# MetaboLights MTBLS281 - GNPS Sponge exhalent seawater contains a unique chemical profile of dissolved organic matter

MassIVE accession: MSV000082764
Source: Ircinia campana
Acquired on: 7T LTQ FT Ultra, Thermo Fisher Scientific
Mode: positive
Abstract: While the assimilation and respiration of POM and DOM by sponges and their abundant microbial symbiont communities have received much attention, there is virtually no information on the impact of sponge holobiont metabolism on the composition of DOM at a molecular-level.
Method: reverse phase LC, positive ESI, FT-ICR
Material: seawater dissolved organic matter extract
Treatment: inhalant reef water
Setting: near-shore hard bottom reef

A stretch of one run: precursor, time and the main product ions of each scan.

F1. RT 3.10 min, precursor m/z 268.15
250.1147	100
208.0853	31
222.0898	24
232.0974	10
251.1367	9
194.0788	8
224.1820	7
209.0797	6
238.1867	6
182.0917	5

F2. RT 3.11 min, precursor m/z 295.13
277.0232	100
276.1672	17
265.1212	13
251.0965	12
249.0757	10
278.0714	10
233.0608	9
259.0583	9
267.0782	6
235.1369	6

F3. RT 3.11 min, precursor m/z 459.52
441.0629	100
442.1014	72
415.1877	22
423.1280	18
424.1147	15
413.1177	12
416.1847	12
442.9971	10
398.1333	9
397.1208	9

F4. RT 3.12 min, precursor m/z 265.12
247.0005	100
221.1186	18
219.0682	13
248.1153	11
235.2047	6
203.1377	5
205.0365	5
237.1703	5

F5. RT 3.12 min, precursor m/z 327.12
309.0779	100
310.0046	18
281.1226	15
291.0510	11
283.0731	11
267.0826	8
265.1925	6
297.0626	5
298.9997	4

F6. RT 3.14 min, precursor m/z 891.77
873.1815	100
855.2915	42
500.3576	26
847.1354	25
874.1451	24
583.2271	22
478.2600	21
555.2922	19
757.4999	16
556.1609	16

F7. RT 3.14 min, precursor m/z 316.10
298.0869	100
272.1200	16
270.1022	13
298.9701	10
280.0396	9
286.1340	8
256.2308	7
254.1122	7
252.0895	6
288.0858	6

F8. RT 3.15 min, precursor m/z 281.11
263.0146	100
262.1271	22
237.1079	18
235.1174	16
251.1042	13
245.0766	12
264.0599	9
220.1973	8
219.0528	8
221.0219	7

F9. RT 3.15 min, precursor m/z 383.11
365.1073	100
339.1447	13
337.0763	12
347.0779	11
366.0730	10
321.0154	6
353.1819	5
318.9608	4

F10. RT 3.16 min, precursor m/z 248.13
230.0703	100
204.0445	27
202.0913	23
231.1001	22
218.1503	20
220.0733	13
188.0746	13
206.0183	9
190.0997	8
202.9828	8

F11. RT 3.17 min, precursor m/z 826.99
809.0898	100
808.1847	32
782.2435	27
383.3934	14
737.1528	13
694.9155	12
482.2444	10
792.0271	8
688.9525	8
817.3122	7

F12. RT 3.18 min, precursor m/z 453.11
435.1039	100
434.1760	39
409.0946	17
436.1788	16
417.0386	14
407.0899	13
408.1258	12
391.2076	7
423.1732	6
422.0795	6

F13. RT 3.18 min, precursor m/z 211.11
193.0586	100
211.1090	35
152.0079	22
183.0155	16
194.0094	15
165.0381	14
169.0148	13
139.0250	8
150.0600	7
151.1297	7

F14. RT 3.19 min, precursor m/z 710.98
692.1567	100
693.2230	86
674.2234	30
666.1673	27
701.5795	19
674.9597	19
667.3188	18
649.1361	17
623.0886	16
650.2155	16

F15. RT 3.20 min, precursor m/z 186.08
168.0316	100
125.9811	19
139.8875	16
144.0918	10
141.9457	9
155.0326	9
168.9890	7
111.9137	6
158.0599	6
127.0124	4

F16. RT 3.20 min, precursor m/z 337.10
319.1208	100
318.2529	17
320.1214	13
307.2021	13
293.1118	13
291.0906	12
275.1714	10
301.0728	8
208.1522	6
277.1056	6

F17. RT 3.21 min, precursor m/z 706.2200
688.0228	100
670.1018	32
687.1984	20
661.4082	18
688.9199	18
660.0878	14
644.2165	12
662.1340	12
543.2750	11
676.3947	8

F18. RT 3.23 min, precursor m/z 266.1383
248.0418	100
220.1004	24
166.0154	11
222.1425	9
206.0843	8
249.0176	8
194.0278	7
230.0747	7
204.0514	5
238.0809	5

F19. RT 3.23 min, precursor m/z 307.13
289.0774	100
288.1263	31
290.0134	20
263.1572	17
261.1238	17
277.1140	13
262.0610	11
245.1865	10
271.0682	10
247.1220	7

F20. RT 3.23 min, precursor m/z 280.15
262.0746	100
234.0966	23
236.1143	15
263.0877	14
220.1174	14
164.0667	11
252.1423	9
244.0465	8
218.0940	8
250.2257	7

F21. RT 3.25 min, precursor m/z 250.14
232.0951	100
169.0101	19
201.0472	14
206.0701	9
204.0471	7
233.0230	7

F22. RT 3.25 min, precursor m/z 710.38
692.0834	100
666.1457	29
650.3897	19
693.1717	11
674.1010	11
656.1061	9
691.3400	9
679.8509	8
648.1706	7
619.0606	7

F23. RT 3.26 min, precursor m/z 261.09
243.8955	100
243.1072	76
171.9686	58
215.0891	29
242.0537	25
218.9935	15
217.1512	11
232.9593	8
201.1191	7
202.0385	6

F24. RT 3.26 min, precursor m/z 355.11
337.0632	100
336.1264	21
338.0189	15
309.1144	11
319.0652	11
311.0611	11
293.2313	10
310.1312	8
325.2238	7
295.1682	4

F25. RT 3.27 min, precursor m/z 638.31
620.1765	100
602.1793	25
621.1016	17
603.1088	15
594.1253	12
584.9448	7
574.3387	5
450.9375	5
428.0941	4
567.0618	4

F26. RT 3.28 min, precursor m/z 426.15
408.1449	100
409.0858	18
390.1590	12
382.1200	11
407.1462	11
380.0498	10
381.1194	8
364.0626	6
396.2316	5

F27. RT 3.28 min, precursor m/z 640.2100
622.0557	100
623.1105	30
596.2311	26
621.2197	12
595.1433	9
578.2592	8
605.0743	7
604.0959	7
586.3613	6
325.1031	5

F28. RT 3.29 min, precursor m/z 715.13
697.0911	100
696.1379	71
698.1765	32
653.0471	23
670.2985	21
635.1509	17
697.6042	13
640.3361	12
660.6405	10
563.4208	10

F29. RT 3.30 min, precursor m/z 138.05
95.9878	100
119.8865	85
110.0122	49
120.9783	41
96.8764	31
110.9513	25
82.0165	21
115.0590	16
72.0083	14
83.9425	11

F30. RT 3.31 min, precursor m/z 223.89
206.0329	100
205.0793	73
177.0367	17
178.0003	16
180.0676	14
194.0394	12
196.0791	11
178.9743	9
163.0323	8
194.9914	8

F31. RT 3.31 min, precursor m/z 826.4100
808.0457	100
808.5927	52
790.2269	41
782.0024	19
791.2421	18
599.1943	16
424.0723	14
748.3253	13
730.4963	12
571.3519	12

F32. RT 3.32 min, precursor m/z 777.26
759.0062	100
756.9702	20
686.4235	19
714.6433	15
747.1759	12
451.1900	11
439.0896	8
336.2263	8
711.4413	8
279.0499	8

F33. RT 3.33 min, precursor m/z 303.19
285.0365	100
286.0997	36
257.0502	22
148.0015	20
259.1376	19
275.1048	15
273.1792	12
243.0728	12
258.1242	11
129.9335	11

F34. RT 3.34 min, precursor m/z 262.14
244.0995	100
216.0822	37
245.0910	31
218.0326	24
189.0548	16
202.0012	15
192.0779	14
234.1325	11
217.0820	10
198.0718	10

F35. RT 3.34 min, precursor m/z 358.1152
340.0843	100
339.0424	21
340.9995	20
322.1134	13
312.0988	12
314.1318	11
298.0845	7
296.1506	6
313.1299	6
311.1223	4

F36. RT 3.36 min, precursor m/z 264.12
246.0786	100
218.1081	22
220.2337	21
202.1197	11
204.0983	11
247.0284	9
177.9711	9
228.0531	8
236.0554	8
160.0314	6

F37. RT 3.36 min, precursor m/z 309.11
291.0892	100
290.1520	25
273.1080	14
309.1114	13
265.1490	12
292.1409	10
263.0457	9
279.1423	7
247.0614	7
264.2069	7

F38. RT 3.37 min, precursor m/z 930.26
912.0483	100
912.8394	87
630.0470	65
910.3234	48
831.8691	45
549.9977	42
899.3028	42
858.5552	37
509.5096	33
779.3456	32

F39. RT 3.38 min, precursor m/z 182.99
164.9788	100
141.8296	62
166.0375	38
136.9060	16
155.0769	12
141.0157	11
164.0917	10
123.9491	9
122.9579	6
105.0245	5

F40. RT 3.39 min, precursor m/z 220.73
203.0724	100
202.0393	61
176.0379	32
192.1083	20
176.9631	18
175.0648	18
193.0528	16
174.0043	16
178.1137	15
191.0786	13

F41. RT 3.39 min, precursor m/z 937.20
917.9442	100
893.1335	69
919.9094	46
410.9944	45
720.1439	32
874.3802	31
777.0425	25
873.8021	24
566.8469	22
472.4246	21

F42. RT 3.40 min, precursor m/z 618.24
600.0795	100
601.1465	26
583.0779	13
573.1813	11
574.1981	10
556.1422	9
582.0214	6
564.8984	6
603.0814	6
599.3074	6

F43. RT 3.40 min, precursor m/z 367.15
349.0574	100
348.1473	24
350.0941	18
337.1344	12
321.1194	10
323.1851	10
331.0791	9
322.1240	7
305.0701	6
306.1102	5

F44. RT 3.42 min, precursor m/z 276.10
258.0435	100
232.1031	24
230.1231	23
259.0044	12
257.1003	12
215.9398	11
240.0768	11
231.0687	10
213.9702	9
234.1294	8

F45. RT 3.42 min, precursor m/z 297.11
279.1285	100
278.1001	30
251.0893	12
253.0713	8
261.0545	8
280.0106	7
252.0464	7
237.0692	6
235.1020	6
250.1015	5

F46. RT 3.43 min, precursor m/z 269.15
251.0849	100
223.1372	14
209.2138	13
225.1235	13
233.1059	10
252.0388	9
259.7588	6
207.0734	6
241.0250	6
226.1883	5

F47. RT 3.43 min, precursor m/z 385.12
367.0621	100
341.0683	14
349.0854	13
368.0008	12
339.1018	10
323.3374	7
357.0392	5
305.2284	5
295.3157	4

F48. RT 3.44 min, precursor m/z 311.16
293.0765	100
267.0133	17
294.1313	15
265.0110	13
153.0509	13
281.0856	13
249.0724	12
275.1346	7
247.1232	6
251.1947	5

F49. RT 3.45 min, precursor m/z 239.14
221.0364	100
195.0909	15
222.0749	15
193.0622	14
211.0517	7
179.0576	7
209.1973	7
197.0432	7
177.1018	6
194.0159	4

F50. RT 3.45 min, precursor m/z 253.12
235.0226	100
207.0426	27
234.1134	21
209.1292	14
223.0840	10
236.0042	10
208.1201	7
192.1521	6
206.0532	6
216.9938	6

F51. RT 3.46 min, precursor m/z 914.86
895.8895	100
896.9610	55
740.4548	25
855.2053	23
878.1054	23
835.1878	23
699.8618	22
747.1560	22
814.9297	21
870.3857	20

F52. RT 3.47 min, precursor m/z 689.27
671.0545	100
672.0988	20
670.2785	17
653.9545	12
628.1877	11
643.2570	11
659.2184	9
644.2601	9
616.4502	9
627.0587	8

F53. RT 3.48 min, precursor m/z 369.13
351.1154	100
350.1625	22
352.0384	18
333.0774	12
323.1315	10
325.1615	9
324.0861	8
307.0781	7
339.2558	6

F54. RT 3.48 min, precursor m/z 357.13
339.0600	100
340.1109	23
338.2470	17
320.9586	14
311.1221	11
313.0676	10
295.1974	6
296.1541	6
312.1518	5
277.0835	4

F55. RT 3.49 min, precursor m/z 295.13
277.0948	100
251.0907	15
249.1377	14
276.1043	11
278.0475	11
265.1324	10
259.0336	10
233.1695	8
234.1526	7
250.0629	6

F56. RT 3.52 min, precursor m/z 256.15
238.1070	100
210.0610	14
196.1267	13
220.0913	11
238.9852	9
212.0836	8
237.1822	6
228.0228	6
226.1087	6
214.0202	6

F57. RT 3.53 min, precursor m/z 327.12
309.1110	100
310.0142	14
281.1766	11
291.1501	11
283.1702	10
297.1154	6
267.1867	5
265.2223	5

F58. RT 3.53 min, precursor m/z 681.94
662.9671	100
664.1027	97
637.1400	28
663.4950	28
646.2253	24
620.2162	21
645.2094	21
636.1958	17
665.1273	14
627.0948	13

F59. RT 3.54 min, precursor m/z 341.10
323.1248	100
295.1053	14
324.0370	12
305.0384	12
322.1645	11
297.1184	8
296.1683	6
279.0860	5
311.2187	5
281.1480	5

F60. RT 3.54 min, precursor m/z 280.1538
263.1342	100
245.0644	22
251.1413	13
235.0004	10
264.0697	9
262.2013	8
237.0903	8
121.9269	4
164.9832	4
253.2140	4

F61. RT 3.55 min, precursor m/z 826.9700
808.1102	100
808.9628	71
783.1301	40
810.4022	18
682.8129	18
359.1249	17
545.3940	13
516.2762	11
765.4829	11
315.2901	11

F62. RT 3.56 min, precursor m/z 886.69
868.1231	100
850.1279	21
703.1840	20
321.0663	16
864.2605	13
606.4065	13
857.0859	11
501.9919	11
788.1573	11
434.0778	10

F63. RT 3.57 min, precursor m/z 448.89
431.0808	100
430.1148	79
412.9877	24
405.1548	18
404.1849	14
412.1984	13
386.1985	11
403.1075	10
402.1090	10
387.1761	10

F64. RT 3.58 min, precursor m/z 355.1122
337.0404	100
319.0938	12
311.1563	12
336.0742	10
337.9868	10
309.0936	8
325.0907	5
310.1676	5
293.1307	5
295.0931	5

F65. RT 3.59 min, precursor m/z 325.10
307.0347	100
268.0939	58
269.1407	21
281.0510	17
279.0949	12
308.0217	11
289.0512	9
306.2180	7
295.2045	6
263.0932	5

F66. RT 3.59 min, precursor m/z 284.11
266.0705	100
238.1146	54
265.1722	19
224.1412	18
284.1096	14
267.0945	10
248.0782	10
220.0423	9
240.1202	9
192.9852	6

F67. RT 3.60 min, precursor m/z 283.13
265.0602	100
283.1326	18
265.9728	16
237.0992	15
247.1146	13
264.0123	10
239.1092	9
238.1095	7
223.2175	7
255.0048	7

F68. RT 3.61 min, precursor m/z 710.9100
692.1653	100
693.1727	60
674.1464	16
694.2397	14
674.9080	13
604.3256	13
666.1224	13
577.1331	10
678.0905	8
675.4174	8

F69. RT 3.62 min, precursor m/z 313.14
295.1057	100
296.0759	14
267.1196	13
269.1433	13
276.9720	13
253.0908	6
251.0273	5
283.1370	4

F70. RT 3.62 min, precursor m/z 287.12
269.0171	100
268.0602	26
243.0747	16
241.1066	14
251.0311	13
270.0804	13
259.0547	11
228.0529	6
242.1963	6
240.1242	6

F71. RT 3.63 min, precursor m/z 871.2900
853.2782	100
835.1173	62
852.6986	60
841.9749	33
809.2405	29
788.9833	17
609.3564	17
463.9535	16
735.6038	16
508.3948	15

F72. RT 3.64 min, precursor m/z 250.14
232.0640	100
206.0354	22
233.0843	20
204.0600	17
190.0379	12
222.0473	8
164.0303	7
205.1021	6
188.0858	5
163.0389	5

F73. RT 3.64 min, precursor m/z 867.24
849.2015	100
807.0485	38
831.1534	31
806.0119	20
805.4520	18
518.2950	16
821.1036	15
695.4937	13
427.3204	12
620.4542	12

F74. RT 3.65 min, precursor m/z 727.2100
709.2030	100
708.4953	30
691.1489	22
665.2108	16
682.8983	16
697.3597	13
710.3942	13
691.9253	10
718.3214	9
624.9777	8

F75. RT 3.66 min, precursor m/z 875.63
857.1222	100
831.1870	22
750.9144	18
775.2404	15
809.0906	12
858.3658	9
483.2789	8
749.8220	8
839.1677	7
813.3875	7

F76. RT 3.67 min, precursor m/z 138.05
121.0538	100
96.0174	46
119.8479	43
110.9631	38
109.9488	30
81.9334	10
97.0537	9
97.9724	8
95.0900	7
109.0144	6

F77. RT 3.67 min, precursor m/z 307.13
289.0934	100
288.1100	23
290.0570	21
263.1170	21
277.1090	16
261.1339	15
245.1512	10
262.1163	10
271.1027	8
246.0806	6

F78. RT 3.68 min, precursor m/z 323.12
305.1298	100
279.0552	15
306.0883	14
277.0238	12
293.1322	10
287.0663	7
261.1380	6

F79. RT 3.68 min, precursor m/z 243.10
225.0290	100
197.0513	27
224.2300	18
226.1761	15
215.2303	12
182.0328	11
126.9262	10
198.9907	10
201.0258	8
184.0426	7

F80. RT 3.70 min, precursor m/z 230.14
161.9870	100
212.0312	59
155.9685	15
170.0190	12
183.9650	10
213.0009	10
194.1983	7
188.0504	5
186.0625	4

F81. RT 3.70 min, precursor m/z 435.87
417.1802	100
418.0956	100
391.0727	21
392.1566	18
389.0762	17
399.0291	15
399.9558	14
390.0998	14
419.0381	12
374.1210	12

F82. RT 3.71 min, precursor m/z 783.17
765.0903	100
753.1802	33
739.2734	33
747.1437	27
693.0476	24
721.4514	20
706.6391	20
655.2258	19
534.8213	19
413.3204	17

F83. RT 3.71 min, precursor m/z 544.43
526.0870	100
527.0103	76
509.0012	20
500.3136	19
508.2274	18
501.1086	13
482.2880	9
499.2049	9
491.0199	8
482.9762	7

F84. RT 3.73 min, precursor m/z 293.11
275.1019	100
274.1394	24
249.0881	23
247.1184	16
276.1474	14
263.1753	12
248.2337	11
265.0405	10
231.1341	8
246.1920	7

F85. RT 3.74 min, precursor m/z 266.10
248.1126	100
164.0583	10
220.0598	10
206.0719	9
222.0608	8
249.1274	6
180.0080	5
230.1258	5
204.1686	5

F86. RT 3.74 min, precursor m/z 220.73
203.0559	100
175.0007	97
202.0036	68
193.0310	18
175.9660	18
174.0148	17
178.0630	17
203.9846	16
192.0107	16
191.0398	12

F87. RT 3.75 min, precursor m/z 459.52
441.1139	100
442.0852	57
423.0463	18
424.0237	15
415.2711	12
413.0107	12
416.1746	11
414.1697	7
443.1485	6
398.0714	6

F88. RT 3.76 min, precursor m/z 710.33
692.1032	100
674.2162	23
693.1733	20
666.3874	12
680.1495	12
608.9741	9
520.8791	8
700.7096	8
648.4063	8
673.6031	7

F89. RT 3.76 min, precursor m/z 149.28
121.0842	100
130.9652	100
132.0255	73
125.9671	45
106.9699	40
140.1052	34
102.9237	26
121.9453	20
92.0321	17
104.1299	16

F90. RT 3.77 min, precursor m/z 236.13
218.0601	100
190.0039	23
192.0394	17
218.9778	11
194.0962	6
208.1617	6
179.9508	6
206.1131	5
176.0612	5

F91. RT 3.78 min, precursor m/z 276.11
258.1371	100
230.0844	20
259.0966	18
232.1581	18
248.0972	12
231.1034	9
240.1062	8
216.0446	8
214.1268	7
217.1678	7

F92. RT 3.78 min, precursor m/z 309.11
291.1294	100
290.1498	27
292.0206	14
263.0566	12
279.1695	11
265.1488	9
249.1811	8
264.1470	8
273.1274	7
247.1033	5

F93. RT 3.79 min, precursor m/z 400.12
382.0883	100
383.0326	16
363.9848	15
356.2101	13
354.1402	12
365.0952	7
370.2578	6
381.2283	5
336.1746	5
338.2692	5

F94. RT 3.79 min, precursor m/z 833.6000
815.1502	100
815.8865	28
797.0754	28
485.2276	27
798.0388	23
664.1780	18
432.1100	17
762.0425	17
743.9858	16
772.7813	16

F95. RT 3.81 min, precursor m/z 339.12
321.0954	100
322.0998	12
295.1044	11
293.0749	9
303.0633	8
277.0386	7
309.1337	6
320.1802	5
294.1266	4

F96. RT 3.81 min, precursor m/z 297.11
279.1208	100
278.1064	32
253.1299	14
251.0864	12
280.0404	10
250.0865	8
235.1364	7
261.1378	7
237.0382	5
233.0646	5

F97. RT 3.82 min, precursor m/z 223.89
206.0137	100
179.9453	81
205.0268	76
177.9800	19
176.9651	19
179.0224	17
163.0247	12
195.0742	11
207.0229	9
180.9943	9

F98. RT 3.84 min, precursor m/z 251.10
233.0636	100
232.0943	23
207.0863	14
205.1093	9
191.0415	8
234.2008	7
223.1278	7
206.1794	7
221.0519	6
192.1342	6

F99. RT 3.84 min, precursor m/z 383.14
365.0798	100
366.1044	13
339.1369	11
347.0025	11
337.0379	9
321.0676	7
383.1378	4
323.1512	4
318.9844	4

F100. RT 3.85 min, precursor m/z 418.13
400.0672	100
401.0032	26
374.1324	19
383.0232	17
382.0916	14
372.0567	13
399.2768	13
388.1643	9
358.1411	8
373.2417	7
